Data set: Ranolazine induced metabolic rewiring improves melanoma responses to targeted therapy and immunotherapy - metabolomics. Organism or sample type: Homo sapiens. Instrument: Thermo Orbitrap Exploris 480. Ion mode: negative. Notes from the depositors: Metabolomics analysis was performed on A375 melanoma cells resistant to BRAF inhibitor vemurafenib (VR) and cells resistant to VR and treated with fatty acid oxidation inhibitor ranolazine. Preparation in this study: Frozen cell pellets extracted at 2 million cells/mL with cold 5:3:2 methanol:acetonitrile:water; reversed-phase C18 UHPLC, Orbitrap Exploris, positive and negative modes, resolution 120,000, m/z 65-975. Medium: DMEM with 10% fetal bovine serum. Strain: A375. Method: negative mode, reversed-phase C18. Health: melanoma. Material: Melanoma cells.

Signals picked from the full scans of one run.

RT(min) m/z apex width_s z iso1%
0.79 660.932 1.3e5 3 - -
0.79 750.960 1.2e5 2 - -
0.79 524.967 1.2e5 2 - -
0.79 685.931 1.2e5 3 - -
0.79 756.454 1.1e5 2 - -
0.79 487.001 1.1e5 2 - -
0.79 764.919 1.1e5 3 - -
0.79 931.939 1.1e5 2 - -
0.79 673.974 1.0e5 2 - -
0.79 671.933 9.0e4 2 - -
0.80 638.947 3.2e5 5 - -
0.80 673.950 2.9e5 3 1 40
0.80 870.941 2.6e5 2 - -
0.80 652.944 2.5e5 1 - -
0.80 572.959 2.5e5 2 - -
0.80 587.953 2.2e5 4 - -
0.80 789.946 2.2e5 3 - -
0.80 504.971 2.1e5 2 - -
0.80 734.948 2.0e5 2 - -
0.80 704.919 2.0e5 5 1 63
0.80 706.935 2.0e5 3 - -
0.80 278.986 2.0e5 8 - -
0.80 640.935 1.9e5 4 - -
0.80 648.951 1.8e5 4 - -
0.80 561.981 1.8e5 6 - -
0.80 607.949 1.7e5 4 - -
0.80 772.907 1.7e5 5 - -
0.80 692.939 1.7e5 2 - -
0.80 727.940 1.5e5 1 - -
0.80 618.951 1.5e5 2 - -
0.80 580.468 1.5e5 2 - -
0.80 682.916 1.4e5 4 - -
0.80 801.927 1.4e5 2 - -
0.80 152.978 1.3e5 19 - -
0.80 165.028 1.3e5 2 - -
0.80 580.946 1.2e5 2 - -
0.80 645.937 1.2e5 3 - -
0.80 701.933 1.2e5 2 - -
0.80 562.936 1.2e5 4 - -
0.80 234.981 1.1e5 13 - -
0.80 678.923 1.1e5 2 - -
0.80 738.914 1.0e5 4 - -
0.80 936.913 1.0e5 4 - -
0.80 200.955 1.0e5 8 - -
0.80 842.889 7.0e4 1 - -
0.80 748.945 3.9e5 4 - -
0.80 576.952 3.5e5 6 - -
0.80 546.962 3.1e5 8 - -
0.80 625.941 2.2e5 3 - -
0.80 142.996 1.9e5 12 - -
0.80 696.932 1.8e5 4 - -
0.80 412.946 1.8e5 6 - -
0.80 538.964 1.8e5 5 - -
0.80 778.935 1.5e5 5 - -
0.80 633.928 1.5e5 2 - -
0.80 908.918 1.3e5 4 - -
0.80 653.923 1.2e5 1 - -
0.80 894.902 1.2e5 1 - -
0.80 637.922 1.2e5 4 - -
0.80 610.935 1.1e5 3 - -
0.80 603.928 9.8e4 3 - -
0.81 786.922 3.2e5 3 - -
0.81 548.957 2.9e5 5 - -
0.81 614.928 2.0e5 5 - -
0.81 654.921 1.7e5 4 - -
0.81 329.988 1.5e5 9 - -
0.81 479.978 1.2e5 8 - -
0.81 779.914 9.9e4 2 - -
0.81 599.934 9.6e4 2 - -
0.81 854.909 1.7e5 4 - -
0.81 509.944 1.4e5 1 - -
0.81 744.912 1.4e5 4 - -
0.81 551.953 1.3e5 5 - -
0.81 570.942 1.3e5 3 - -
0.81 810.884 1.3e5 2 - -
0.81 543.938 8.0e4 4 - -
0.81 804.911 6.2e4 2 - -
0.82 426.961 4.0e5 6 - -
0.82 466.954 2.0e5 6 - -
0.82 652.927 1.3e5 5 - -
0.82 397.975 1.2e5 6 - -
0.82 664.925 1.1e5 2 - -
0.82 569.934 7.7e4 2 - -
0.82 127.051 7.7e4 4 - -
0.82 320.971 6.5e4 6 - -
0.82 480.933 6.4e4 4 - -
0.82 518.967 5.0e5 8 1 21
0.82 584.939 4.0e5 6 - -
0.82 534.941 1.5e5 6 - -
0.82 600.913 1.2e5 4 - -
0.82 812.899 8.0e4 4 - -
0.82 760.886 7.3e4 3 - -
0.82 566.948 6.8e4 2 - -
0.83 344.958 2.6e5 8 - -
0.83 555.918 1.1e5 2 - -
0.83 646.877 1.0e5 5 - -
0.83 572.918 9.5e4 2 - -
0.83 720.892 6.8e4 3 - -
0.83 676.888 6.4e4 3 - -
0.83 494.995 5.4e4 3 - -
0.83 436.964 5.3e5 8 1 12
0.83 556.944 2.4e5 7 - -
0.83 624.932 1.9e5 5 - -
0.83 615.908 9.3e4 3 - -
0.83 730.896 8.2e4 4 - -
0.83 199.170 7.3e4 2 - -
0.83 640.906 7.2e4 5 - -
0.84 434.949 4.6e5 8 - -
0.84 382.956 2.4e5 14 - -
0.84 622.916 2.2e5 5 - -
0.84 690.904 1.7e5 6 - -
0.84 540.913 1.6e5 6 - -
0.84 422.949 1.5e5 12 - -
0.84 452.938 1.1e5 6 - -
0.84 758.891 9.6e4 4 - -
0.84 648.893 9.1e4 5 - -
0.84 490.915 8.5e4 6 - -
0.84 638.890 8.2e4 2 - -
0.84 734.929 6.7e4 3 - -
0.84 796.867 6.0e4 5 - -
0.84 782.852 5.2e4 3 - -
0.84 532.926 1.7e5 5 - -
0.84 662.908 1.2e5 5 - -
0.84 604.935 1.1e5 2 - -
0.84 728.880 1.1e5 4 - -
0.84 632.861 8.3e4 6 - -
0.84 768.873 7.5e4 3 - -
0.84 635.904 6.4e4 2 - -
0.84 706.877 6.0e4 3 - -
0.84 516.952 4.8e5 7 - -
0.84 262.955 3.0e5 8 - -
0.84 302.948 1.5e5 8 - -
0.84 580.905 1.2e5 6 - -
0.84 492.906 5.8e4 6 - -
0.85 608.900 1.8e5 7 - -
0.85 384.951 1.6e5 6 - -
0.85 686.870 9.9e4 4 - -
0.85 386.943 9.6e4 6 - -
0.85 370.935 9.4e4 6 - -
0.85 518.910 8.6e4 8 - -
0.85 610.916 7.4e4 5 - -
0.85 111.020 7.3e4 10 - -
0.85 435.952 6.3e4 4 - -
0.85 114.980 5.6e4 5 - -
0.85 582.922 5.6e4 2 - -
0.85 490.936 5.3e4 8 - -
0.85 752.841 5.0e4 5 - -
0.85 604.867 9.0e4 6 - -
0.85 304.940 8.8e4 11 - -
0.85 436.907 8.6e4 5 - -
0.85 128.981 5.9e4 8 - -
0.85 233.969 5.2e4 10 - -
0.86 542.929 1.8e5 8 - -
0.86 504.952 1.8e5 9 - -
0.86 180.067 1.2e5 5 - -
0.86 558.903 6.8e4 5 - -
0.86 151.026 5.6e4 3 - -
0.86 252.083 5.1e4 3 - -
0.86 116.929 5.9e5 2 - -
0.86 352.945 4.9e5 9 - -
0.86 474.941 2.4e5 6 - -
0.86 135.031 9.9e4 3 - -
0.86 566.890 8.8e4 6 - -
0.86 714.865 7.6e4 6 - -
0.86 522.863 6.6e4 7 - -
0.87 502.936 3.2e5 9 - -
0.87 594.885 6.9e4 5 - -
0.87 474.884 5.6e4 4 - -
0.87 258.942 1.0e5 12 - -
0.87 368.919 9.8e4 8 - -
0.87 198.075 7.5e4 6 - -
0.87 672.854 5.6e4 5 - -
0.87 205.974 5.6e4 8 - -
0.88 96.970 6.5e5 1 - -
0.88 460.926 1.9e5 9 - -
0.88 267.074 7.9e4 3 - -
0.88 372.927 6.1e4 9 - -
0.88 76.988 5.1e4 3 - -
0.88 344.932 5.4e4 7 - -
0.89 526.897 1.7e5 8 - -
0.89 488.920 1.3e5 7 - -
0.89 498.902 1.2e5 7 - -
0.89 85.029 9.3e4 9 - -
0.89 222.937 9.1e4 10 - -
0.89 270.942 5.3e5 9 1 6
0.89 272.958 5.1e5 10 - -
0.89 354.961 4.7e5 11 - -
0.89 190.955 3.7e5 11 - -
0.89 162.960 3.6e5 8 - -
0.89 420.933 2.9e5 10 - -
0.89 338.930 2.9e5 10 - -
0.89 300.953 2.0e5 19 - -
0.89 376.907 1.9e5 7 - -
0.89 94.981 1.7e5 14 - -
0.89 220.945 1.5e5 8 - -
0.89 378.922 1.4e5 9 - -
0.89 330.943 1.4e5 9 - -
0.89 564.874 1.3e5 7 - -
0.89 248.940 1.2e5 11 - -
0.89 570.924 1.2e5 8 - -
0.89 334.896 1.0e5 8 - -
0.89 482.871 1.0e5 8 - -
0.89 71.014 9.3e4 5 - -
0.89 588.835 8.8e4 4 - -
0.89 362.891 7.5e4 8 - -
0.89 550.858 6.9e4 8 - -
0.89 512.882 6.6e4 6 - -
0.89 476.899 5.6e4 7 - -
0.89 172.958 5.2e4 4 - -
0.89 310.935 3.5e5 9 - -
0.89 392.938 2.7e5 8 - -
0.89 228.932 2.6e5 9 - -
0.89 458.910 1.8e5 7 - -
0.89 444.894 1.3e5 6 - -
0.89 416.899 9.7e4 8 - -
0.89 400.868 9.4e4 4 - -
0.89 268.924 8.3e4 6 - -
0.89 528.913 7.9e4 10 - -
0.89 506.832 7.8e4 2 - -
0.89 176.984 7.5e4 25 - -
0.89 294.904 7.4e4 8 - -
0.89 408.912 7.2e4 5 - -
0.89 628.828 5.7e4 6 - -
0.89 180.926 5.3e4 8 - -
0.90 340.945 1.3e5 13 - -
0.90 296.919 1.2e5 8 - -
0.90 206.929 6.4e4 5 - -
0.90 244.963 1.2e5 7 - -
0.90 406.917 9.2e4 12 - -
0.90 612.797 6.7e4 7 - -
0.90 262.929 6.3e4 9 - -
0.90 230.947 5.3e4 9 - -
0.91 100.986 2.9e5 11 - -
0.91 182.989 2.3e5 9 - -
0.91 188.939 1.6e5 8 - -
0.91 164.978 1.3e5 9 - -
0.91 326.909 7.7e4 8 - -
0.91 288.932 7.1e4 8 - -
0.91 71.014 1.0e5 2 - -
0.91 144.975 6.0e4 6 - -
0.91 206.950 5.4e4 8 - -
0.92 313.079 7.6e4 3 - -
0.92 157.123 6.9e5 3 - -
0.92 354.904 5.7e4 9 - -
0.92 74.962 5.3e4 12 - -
0.93 256.927 1.7e5 9 - -
0.93 484.887 6.7e4 8 - -
0.93 446.910 6.3e4 9 - -
0.93 122.968 6.1e4 8 - -
0.93 121.030 2.5e5 3 - -
0.94 194.906 2.1e5 4 - -
0.95 96.970 5.7e5 3 - -
0.95 166.994 5.3e5 8 - -
0.95 324.914 6.2e4 11 - -
0.96 227.399 1.2e5 2 - -
0.96 218.950 1.9e5 21 - -
0.96 85.029 6.7e4 3 - -
0.97 75.009 5.5e5 7 - -
0.97 68.014 2.8e5 13 - -
0.98 157.123 6.8e5 2 - -
0.98 89.024 5.2e5 3 - -
0.99 96.970 5.2e5 1 - -
1.00 89.024 5.1e5 13 - -
1.01 190.955 2.0e5 2 - -
1.03 201.025 1.5e5 3 1 16
1.03 96.970 5.1e5 7 - -
1.03 86.025 2.4e5 25 - -
1.03 267.074 1.9e5 3 1 16
1.03 317.977 1.1e5 36 - -
1.04 116.972 1.6e5 23 - -
1.04 95.025 1.2e5 16 - -
1.05 201.026 1.8e5 8 - -
1.05 283.029 5.9e4 8 - -
1.05 368.940 5.8e4 23 - -
1.05 450.944 5.6e4 17 - -
1.06 91.030 6.3e4 16 - -
1.06 132.923 5.2e4 55 - -
1.06 115.051 2.7e5 4 - -
1.06 97.041 2.2e5 25 - -
1.06 316.979 8.8e4 48 - -
1.07 303.961 6.9e4 50 - -
1.07 157.123 6.9e5 9 - -
1.07 85.029 7.3e4 7 - -
1.07 302.969 5.2e4 24 - -
1.07 166.994 2.9e5 2 - -
1.09 106.041 1.4e5 14 - -
1.09 65.015 8.1e4 56 - -
1.09 84.009 7.2e4 54 - -
1.09 107.025 5.5e4 24 - -
1.10 101.024 3.1e5 4 - -
1.11 75.009 3.9e5 4 - -
1.11 227.401 8.4e4 6 - -
1.11 141.013 5.9e4 5 - -
1.11 125.036 5.4e4 51 - -
1.13 96.970 4.7e5 26 - -
1.15 98.025 2.8e5 5 - -
1.15 166.994 2.5e5 14 - -
1.15 85.004 1.4e5 24 - -
1.16 164.072 2.3e5 14 - -
1.16 87.009 2.1e5 15 - -
1.16 134.047 1.0e5 16 - -
1.16 141.020 5.1e4 6 - -
1.16 101.024 3.1e5 3 - -
1.17 75.009 4.4e5 3 - -
1.17 92.025 9.7e4 45 - -
1.19 299.006 5.5e4 15 - -
1.20 97.041 2.0e5 1 - -
1.20 76.988 6.7e4 4 - -
1.21 74.025 3.2e5 2 - -
1.21 121.030 2.8e5 27 - -
1.21 129.056 2.0e5 4 - -
1.22 75.009 4.5e5 4 - -
1.22 97.041 1.9e5 2 - -
1.23 87.009 2.0e5 5 - -
1.23 99.020 1.4e5 29 - -
1.24 99.006 5.2e5 3 - -
1.24 74.025 3.4e5 1 - -
1.24 86.025 2.3e5 8 - -
1.25 115.051 3.1e5 50 - -
1.25 97.041 2.0e5 4 - -
1.26 112.986 6.2e5 19 - -
1.26 99.009 6.9e4 2 - -
1.26 74.025 3.4e5 1 - -
1.27 115.040 2.2e5 4 - -
1.27 86.025 2.2e5 3 - -
1.27 116.035 9.0e4 49 - -
1.28 98.025 2.6e5 1 - -
1.29 115.040 2.5e5 1 - -
1.29 87.009 2.0e5 3 - -
1.29 72.009 1.5e5 61 - -
1.30 98.025 2.5e5 1 - -
1.31 164.072 2.7e5 4 1 11
1.31 194.906 2.3e5 3 - -
1.31 99.007 3.8e5 1 - -
1.31 98.025 2.8e5 1 - -
1.31 86.025 2.2e5 1 - -
1.32 74.025 3.2e5 4 - -
1.34 98.025 3.0e5 6 - -
1.34 97.041 2.0e5 4 - -
1.34 91.030 5.3e4 5 - -
1.34 99.006 3.8e5 3 - -
1.34 143.108 2.0e5 6 - -
1.35 74.025 3.3e5 1 - -
1.35 86.025 2.2e5 2 - -
1.35 113.036 1.6e5 27 - -
1.35 96.960 8.3e4 36 - -
1.36 87.009 2.0e5 2 - -
1.36 99.007 2.9e5 1 - -
1.36 115.040 2.2e5 3 - -
1.37 74.025 3.3e5 2 - -
1.37 85.004 1.3e5 25 - -
1.38 97.041 1.7e5 1 - -
1.38 75.009 3.9e5 4 - -
1.38 87.009 2.2e5 2 - -
1.38 145.963 2.1e5 7 - -
1.39 86.025 2.1e5 2 - -
1.40 74.025 3.2e5 4 - -
1.40 86.025 2.4e5 2 - -
1.40 113.036 1.4e5 3 - -
1.41 194.906 2.6e5 5 - -
1.44 194.906 3.0e5 2 - -
1.47 99.006 2.9e5 4 - -
1.47 117.929 1.1e5 52 1 10
1.47 99.009 5.9e4 1 - -
1.48 75.009 4.4e5 21 - -
1.48 115.040 2.4e5 7 - -
1.48 194.906 2.5e5 2 - -
1.49 157.087 1.6e5 5 - -
1.50 89.024 5.0e5 19 - -
1.50 87.009 2.2e5 3 - -
1.51 69.009 1.2e5 52 - -
1.51 87.045 1.2e5 6 - -
1.51 187.098 8.7e4 3 - -
1.51 134.895 7.3e4 2 - -
1.52 89.024 4.4e5 3 - -
1.52 86.025 2.2e5 12 1 6
1.52 217.003 3.4e5 35 - -
1.52 202.987 1.6e5 33 - -
1.53 99.007 2.2e5 1 - -
1.53 87.009 2.0e5 2 1 5
1.54 96.960 9.0e4 19 - -
1.54 176.970 7.6e4 18 - -
1.55 174.955 1.3e5 21 - -
1.55 238.969 6.0e4 20 - -
1.56 99.006 2.3e5 2 - -
1.56 227.399 5.4e4 5 - -
1.56 87.009 2.2e5 1 - -
1.56 194.906 2.2e5 5 - -
1.56 220.960 1.7e5 20 1 7
1.56 87.045 1.1e5 5 - -
1.57 222.956 6.3e4 20 - -
1.58 302.963 6.6e4 22 - -
1.59 121.030 2.6e5 2 - -
1.59 145.963 1.8e5 9 - -
1.59 221.958 1.8e5 42 - -
1.59 157.087 1.6e5 5 - -
1.59 176.950 5.0e4 19 - -
1.60 115.040 2.3e5 4 - -
1.60 87.009 2.0e5 4 - -
1.60 74.025 3.5e5 3 - -
